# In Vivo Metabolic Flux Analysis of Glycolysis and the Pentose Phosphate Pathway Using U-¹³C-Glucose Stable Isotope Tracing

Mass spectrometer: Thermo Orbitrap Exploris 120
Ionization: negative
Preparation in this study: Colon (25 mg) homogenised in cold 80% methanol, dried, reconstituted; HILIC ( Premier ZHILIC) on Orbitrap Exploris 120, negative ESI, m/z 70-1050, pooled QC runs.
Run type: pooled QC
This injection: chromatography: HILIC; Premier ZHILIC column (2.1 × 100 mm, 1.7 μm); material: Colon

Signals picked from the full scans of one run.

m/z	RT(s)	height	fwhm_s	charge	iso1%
731.207	277	3.2e4	4	-	-
671.196	277	3.4e5	5	1	24
492.078	277	1.7e5	4	1	28
396.218	277	1.2e5	11	-	-
432.057	277	9.8e4	5	-	-
690.158	277	8.4e4	4	1	36
689.160	277	6.0e4	4	-	-
845.332	277	4.5e4	3	1	24
711.228	277	3.3e4	4	-	-
832.299	278	2.5e5	4	1	44
806.277	278	2.4e5	4	1	27
442.124	278	1.3e5	4	1	20
813.306	278	1.1e5	3	1	28
629.139	278	1.0e5	4	-	-
699.226	278	8.7e4	3	-	-
956.328	278	8.2e4	4	-	-
505.215	278	7.7e4	10	1	33
816.306	278	5.9e4	3	1	44
685.210	278	5.7e4	3	1	26
398.106	278	4.5e4	5	1	32
442.230	278	4.1e4	4	1	22
549.174	278	3.9e4	3	-	-
454.124	278	3.6e4	3	-	-
887.239	278	3.4e5	4	-	-
433.055	278	1.6e5	5	-	-
430.156	278	4.5e4	2	-	-
972.333	278	3.6e4	4	-	-
1018.293	278	3.1e4	2	-	-
645.251	279	1.4e5	3	1	27
942.313	279	1.3e5	4	1	32
701.171	279	4.5e4	3	-	-
504.089	279	4.4e4	4	1	42
959.272	279	4.2e4	3	1	49
703.169	279	4.0e4	2	1	41
597.187	279	3.5e4	4	-	-
618.241	279	1.6e5	3	1	23
984.356	279	1.2e5	3	1	37
727.253	279	6.8e4	3	1	28
932.259	279	4.8e4	2	-	-
702.169	279	4.3e4	4	-	-
